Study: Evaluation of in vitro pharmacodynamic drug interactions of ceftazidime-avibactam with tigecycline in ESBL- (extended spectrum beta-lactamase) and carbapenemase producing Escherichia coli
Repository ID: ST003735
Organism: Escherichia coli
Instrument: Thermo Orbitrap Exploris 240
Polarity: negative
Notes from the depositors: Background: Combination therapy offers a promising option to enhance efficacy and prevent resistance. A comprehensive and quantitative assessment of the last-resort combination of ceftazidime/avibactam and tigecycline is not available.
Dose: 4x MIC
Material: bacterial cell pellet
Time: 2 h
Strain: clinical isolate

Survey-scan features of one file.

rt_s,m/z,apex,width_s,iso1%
48,251.2017,3.9e5,5,-
48,772.5211,3.5e5,3,-
48,285.1708,2.9e5,10,-
48,389.2188,2.9e5,5,-
49,717.4708,2.0e6,5,43
49,731.4864,5.5e5,4,40
49,83.1699,4.1e5,4,-
49,359.2081,3.5e5,6,-
49,305.1972,3.0e5,5,-
49,299.2230,2.9e5,7,-
49,309.1534,2.7e5,4,-
49,293.2124,2.3e5,4,-
49,263.1653,2.0e5,4,-
50,79.9438,1.5e6,4,-
50,283.2280,9.7e5,8,-
50,665.4397,9.3e5,4,33
50,705.4704,5.9e5,5,-
50,80.0553,5.0e5,4,-
50,347.2081,4.5e5,3,-
50,771.5170,4.2e5,6,-
50,169.0871,3.8e5,7,-
50,85.9490,3.0e5,5,-
50,341.2337,1.9e5,3,-
50,106.0412,1.7e6,4,-
50,299.2592,1.6e6,5,21
50,83.0584,1.2e6,6,-
50,211.1705,1.2e6,6,19
50,277.1806,1.1e6,4,-
50,761.5336,9.3e5,7,-
50,759.5172,8.0e5,7,-
50,83.0251,7.1e5,3,-
50,257.1397,5.2e5,4,-
50,287.1865,5.0e5,8,-
50,253.1812,4.6e5,4,-
50,82.8345,4.2e5,4,-
50,327.2543,4.1e5,3,-
50,333.1923,3.7e5,6,-
50,261.1497,3.6e5,4,-
50,761.4967,2.4e5,4,-
50,285.2072,1.9e5,6,-
50,148.9527,1.6e5,5,-
51,271.2280,1.7e6,4,23
51,195.1392,8.0e5,5,-
51,722.5049,7.2e5,4,40
51,321.1920,5.5e5,3,-
51,283.1916,5.3e5,4,-
51,313.2387,5.3e5,4,-
51,763.5125,5.1e5,4,-
51,97.0660,5.0e5,4,-
51,267.1967,4.9e5,3,-
51,285.2435,4.7e5,4,-
51,735.4817,4.7e5,4,-
51,195.1029,4.2e5,4,-
51,311.2229,4.0e5,4,-
51,421.2451,3.8e5,6,-
51,285.1344,3.5e5,5,-
51,137.0610,3.5e5,4,-
51,251.1291,3.4e5,4,-
51,329.2337,3.2e5,4,-
51,361.2238,3.0e5,9,-
51,223.1342,2.9e5,11,-
51,207.1391,2.7e5,3,-
51,297.1709,2.7e5,4,-
51,707.4865,2.6e5,4,-
51,335.1715,2.2e5,3,-
51,245.1759,2.1e5,4,-
51,273.1345,2.0e5,5,-
51,151.0766,1.8e5,3,-
51,349.1873,1.8e5,5,-
51,113.0609,1.7e6,4,-
51,305.1607,1.2e6,3,-
51,311.1866,1.1e6,3,-
51,183.1392,1.0e6,4,-
51,241.1084,1.0e6,3,-
51,241.1811,9.8e5,3,-
51,277.1446,7.8e5,3,-
51,99.0453,7.8e5,4,-
51,363.2031,7.2e5,6,-
51,257.2124,6.8e5,3,-
51,321.1556,6.4e5,3,-
51,317.1608,6.0e5,4,-
51,379.1979,5.3e5,4,-
51,259.1552,5.1e5,3,-
51,333.1559,4.0e5,3,-
51,289.1658,3.9e5,5,-
51,95.0503,3.8e5,3,-
51,298.0248,3.6e5,2,-
51,247.1917,3.2e5,3,-
51,347.1716,3.1e5,6,-
51,111.0453,2.9e5,3,-
51,275.1502,2.7e5,4,-
51,319.1399,2.6e5,3,-
51,303.1449,2.5e5,6,-
51,245.1396,2.5e5,4,-
51,224.1655,2.5e5,4,-
51,87.0088,2.4e5,6,-
51,153.0923,2.0e5,3,-
51,234.1582,1.9e5,3,-
51,71.0139,1.8e5,4,-
51,327.2180,1.2e5,4,-
52,309.1708,2.2e6,2,17
52,169.1236,9.5e5,3,-
52,227.1655,8.4e5,3,-
52,236.1055,7.1e5,2,-
52,243.1966,5.6e5,3,-
52,229.1447,4.4e5,6,-
52,229.1810,4.2e5,3,-
52,243.1238,3.0e5,7,-
52,281.1760,2.5e5,2,-
52,712.4912,2.2e5,3,-
52,233.1761,2.2e5,4,-
52,211.0978,1.6e5,6,-
52,299.1866,1.6e5,3,-
52,183.1028,1.6e5,7,-
52,257.1759,1.5e5,4,-
52,287.2228,1.2e5,2,-
53,269.1395,1.1e6,3,17
53,155.1079,7.8e5,4,-
53,76.4998,6.8e5,2,-
53,215.1654,4.2e5,2,-
53,241.1447,3.8e5,9,-
53,187.1342,3.0e5,2,-
53,269.1759,2.5e5,4,-
53,315.1816,2.3e5,4,-
53,201.1499,2.1e5,2,-
53,495.2731,2.1e5,2,-
53,267.1604,1.8e5,3,-
53,215.1289,1.4e5,3,-
53,469.3650,1.3e5,2,-
53,266.0744,1.2e5,4,-
53,247.1188,8.4e4,3,-
53,483.2731,2.1e6,2,25
53,242.1764,1.8e6,3,-
53,143.1079,1.6e6,2,-
53,249.1134,1.6e6,2,-
53,209.1549,1.4e6,3,-
53,213.1498,1.2e6,3,13
53,464.2786,8.0e5,2,16
53,201.1135,5.1e5,4,-
53,177.0922,4.8e5,5,-
53,424.2475,4.5e5,2,-
53,263.1289,4.0e5,2,-
53,79.6145,3.7e5,3,-
53,185.1185,2.8e5,6,-
53,173.1184,2.6e5,3,-
53,277.1229,2.1e5,10,-
53,165.0228,2.1e5,13,-
53,434.7602,1.6e5,3,-
53,186.1138,1.6e5,3,-
53,740.5230,1.4e5,4,-
53,136.8633,1.3e5,3,-
53,199.0977,1.1e5,7,-
53,200.0930,8.8e4,9,-
53,271.1663,8.7e4,7,-
53,125.8995,8.4e4,7,-
54,660.4607,2.2e6,6,38
54,76.4999,1.2e6,6,-
54,634.4452,7.9e5,6,30
54,728.5230,7.2e5,8,43
54,700.4917,4.9e5,7,52
54,342.2403,4.3e5,7,-
54,674.4760,3.8e5,7,51
54,313.0996,2.5e5,6,-
54,306.0767,2.4e5,6,-
54,354.2041,2.2e5,7,-
54,632.4293,2.2e5,5,-
54,704.4875,1.9e5,4,-
54,79.7260,1.4e5,6,-
54,315.0966,1.4e5,2,-
54,73.6093,1.1e5,4,-
54,79.5021,1.1e5,7,-
54,200.9996,9.2e4,12,-
54,261.1344,9.1e4,6,-
54,648.4606,8.1e4,6,-
55,83.0584,5.6e5,4,-
55,691.5108,5.4e5,7,30
55,76.6114,3.7e5,6,-
55,79.3906,3.3e5,7,-
55,217.0031,2.1e5,8,-
55,676.4921,2.0e5,7,46
55,123.9022,1.9e5,10,-
55,121.0296,1.7e5,5,-
55,382.5513,8.2e4,4,-
55,870.5256,8.0e4,4,-
55,201.0257,3.3e5,6,-
55,191.0199,3.0e5,5,-
55,259.1089,2.0e5,8,-
55,390.1808,1.9e5,7,-
55,134.8650,1.8e5,16,-
55,133.0144,1.4e5,5,-
55,745.5589,1.1e5,5,-
56,141.0171,1.1e6,7,-
56,415.3071,1.3e5,5,-
56,285.1459,9.2e4,6,-
56,751.5293,9.0e4,4,-
56,704.5135,3.6e5,7,-
56,730.5400,2.4e5,7,45
56,378.2173,1.3e5,6,-
56,82.5052,1.1e5,7,-
56,102.0562,1.1e5,16,-
56,392.1779,8.1e4,4,-
56,720.5324,7.7e4,4,-
56,619.6400,7.6e4,6,-
58,199.1090,1.3e5,9,-
58,584.2725,1.2e5,7,-
58,372.1603,9.5e4,7,-
58,374.1730,9.2e4,4,-
58,340.1882,1.1e6,6,18
58,376.1651,8.7e5,6,19
58,129.0559,6.4e5,9,9
58,169.0984,2.2e5,8,-
59,249.1358,5.4e5,6,15
59,403.1842,3.4e5,7,17
60,61.0183,2.2e6,3,-
60,243.1715,2.4e5,8,-
60,163.0403,1.1e5,7,-
61,106.0412,2.8e5,3,-
61,314.2089,1.1e5,11,-
61,688.4615,8.3e4,6,-
61,165.0559,1.1e6,12,-
61,156.9911,2.5e5,26,-
61,229.1559,1.3e5,11,-
61,137.1047,1.0e5,44,-
62,61.0181,2.3e6,5,-
62,134.8949,8.9e5,5,-
63,703.7335,8.1e4,6,47
63,745.7801,8.0e4,6,-
65,134.8948,1.1e6,4,-
65,241.1198,1.0e5,31,-
65,136.8918,3.4e5,19,-
65,135.8949,1.2e5,20,-
65,133.9919,9.2e4,41,-
66,61.9884,1.6e6,4,-
66,157.1235,1.2e6,2,-
66,134.8949,1.0e6,4,-
66,171.8320,8.7e4,3,-
66,158.9393,8.3e4,15,-
68,239.0599,1.3e5,25,-
68,61.9884,1.9e6,2,-
68,111.0201,1.3e6,2,-
68,171.8320,1.2e5,2,-
69,165.0411,8.2e4,26,-
70,61.9884,2.0e6,4,-
70,61.0182,2.2e6,6,-
70,167.8369,3.6e5,10,-
71,61.9884,2.2e6,2,-
71,106.0412,1.7e6,4,-
72,171.8320,1.2e5,4,-
72,338.1978,8.8e4,10,-
73,169.8339,3.1e5,10,-
73,194.9060,2.9e5,8,-
73,160.9357,9.6e4,9,-
73,236.9530,8.0e4,9,-
73,641.0904,7.6e4,25,-
74,189.0785,1.4e5,4,-
74,210.0787,7.9e4,4,-
74,216.0893,7.7e4,4,-
74,116.9287,1.0e6,2,-
74,173.0044,9.4e4,11,-
74,146.9662,8.9e4,6,-
76,107.0365,1.2e6,3,-
76,109.0409,8.5e5,3,-
76,145.0522,8.1e5,3,-
76,91.0303,7.5e5,3,-
76,92.0255,7.0e5,3,-
76,133.0521,6.8e5,3,-
76,124.0518,5.7e5,3,-
76,132.0569,5.6e5,3,-
76,131.0365,5.3e5,3,-
76,68.0143,5.2e5,3,-
76,97.0408,4.8e5,3,-
76,130.0413,4.8e5,3,-
76,118.0412,3.8e5,3,-
76,120.0569,3.7e5,3,-
76,147.0678,3.5e5,3,-
76,163.0628,3.4e5,4,-
76,121.0521,3.2e5,3,-
76,67.0302,3.1e5,3,-
76,253.1115,2.9e5,4,-
76,186.0788,2.8e5,5,-
76,122.0362,2.7e5,4,-
76,136.0518,2.7e5,3,-
76,82.0299,2.7e5,3,-
76,65.9986,2.6e5,3,-
76,239.1264,2.3e5,4,-
76,148.0518,2.3e5,3,-
76,105.0459,2.3e5,3,-
76,69.0095,2.2e5,3,-
76,82.0412,2.1e5,3,-
76,95.0252,2.0e5,3,-
76,123.0566,2.0e5,3,-
76,116.0256,1.9e5,3,-
76,150.0675,1.7e5,3,-
76,674.4746,1.6e5,15,-
76,138.0675,1.6e5,3,-
76,173.0835,1.3e5,5,-
76,146.0726,1.2e5,2,-
76,190.0737,9.5e4,2,-
76,165.0784,8.7e4,4,-
76,798.5261,8.3e4,17,-
76,202.0738,7.7e4,4,-
76,99.0201,3.5e5,3,-
76,90.0099,3.4e5,3,-
76,154.9476,3.2e5,11,-
76,328.1688,2.6e5,13,-
76,66.0098,2.4e5,3,-
76,363.1850,1.4e5,4,-
76,166.9839,1.2e5,16,-
76,731.5423,1.0e5,19,-
77,172.9581,1.0e6,14,-
77,196.9945,5.2e5,13,-
77,94.9807,4.9e5,21,-
77,76.5000,4.0e5,8,-
77,744.5461,3.0e5,19,-
77,213.1498,2.6e5,11,21
77,233.9244,2.0e5,11,-
77,136.9914,1.5e5,21,-
77,221.0309,1.4e5,11,-
77,173.9577,1.1e5,13,-
77,112.0171,9.0e4,8,-
77,79.3906,8.3e4,18,-
77,169.0177,7.7e4,6,-
78,265.1481,8.3e5,22,-
78,292.8917,5.2e5,14,-
78,661.4642,2.6e5,17,-
78,293.1800,2.4e5,7,16
78,130.9444,2.3e5,13,-
78,334.9389,1.9e5,15,-
78,79.6146,1.6e5,8,-
78,770.4947,1.3e5,17,43
78,234.9217,1.2e5,14,-
78,397.2272,1.1e5,20,-
78,76.6115,9.3e4,8,-
78,692.5137,7.9e4,17,-
78,232.9249,1.2e6,14,-
78,256.9613,7.9e5,14,-
78,179.0383,5.3e5,21,-
78,100.9337,3.3e5,13,-
78,249.1498,2.6e5,6,-
78,166.0545,2.6e5,22,-
78,292.9461,1.8e5,12,-
78,353.2010,1.8e5,22,-
78,208.9348,1.7e5,7,-
78,379.2529,1.6e5,16,29
78,257.9609,1.4e5,9,-
78,341.1963,1.2e5,14,-
78,316.9825,9.5e4,9,-
78,330.1660,8.9e4,14,-
78,258.9580,8.4e4,14,-
78,210.9319,7.9e4,9,-
78,718.4743,7.6e4,9,-
79,351.2214,3.0e5,16,-
79,309.1747,2.6e5,12,19
79,311.9019,8.4e4,12,-
79,340.2038,4.9e5,13,-
79,156.0015,1.2e5,21,-
79,353.2167,1.2e5,19,-
79,314.9281,9.3e4,14,-
80,119.0171,7.6e5,21,-
80,171.1393,7.0e5,22,-
80,235.1216,1.6e5,28,-
80,374.8952,8.5e4,9,-
81,66.0098,4.3e5,4,-
81,310.9023,3.8e5,13,-
81,148.0519,3.4e5,4,-
81,69.0095,2.8e5,4,-
81,110.0362,2.7e5,6,-
81,149.0471,2.6e5,8,-
81,79.0303,1.5e5,6,-
81,266.1514,1.4e5,21,-
81,117.0203,1.3e5,4,-
81,298.1298,1.2e5,26,-
81,142.0412,8.5e4,15,-
81,284.9692,8.1e4,12,-
81,145.0522,2.0e6,3,8
81,133.0522,1.3e6,3,-
81,109.0409,1.3e6,4,-
81,91.0303,1.2e6,4,-
81,92.0255,1.2e6,4,-
81,131.0365,1.1e6,4,-
81,132.0569,8.8e5,3,-
81,130.0412,8.7e5,3,-
81,118.0412,8.3e5,4,-
81,186.0787,7.8e5,7,-
81,163.0628,7.8e5,4,10
81,124.0518,7.8e5,4,-
81,121.0521,7.3e5,4,-
81,82.0412,6.0e5,4,-
81,68.0143,5.9e5,4,-
81,159.0679,5.8e5,4,-
81,99.0201,5.1e5,4,-
81,65.9986,4.6e5,4,-
81,97.0409,4.4e5,4,-
81,122.0362,4.1e5,4,-
81,105.0460,4.1e5,4,-
81,67.0303,3.8e5,4,-
81,116.0256,3.6e5,4,-
81,352.2136,3.6e5,39,-
81,136.0518,3.3e5,4,-
81,134.0362,3.1e5,6,-
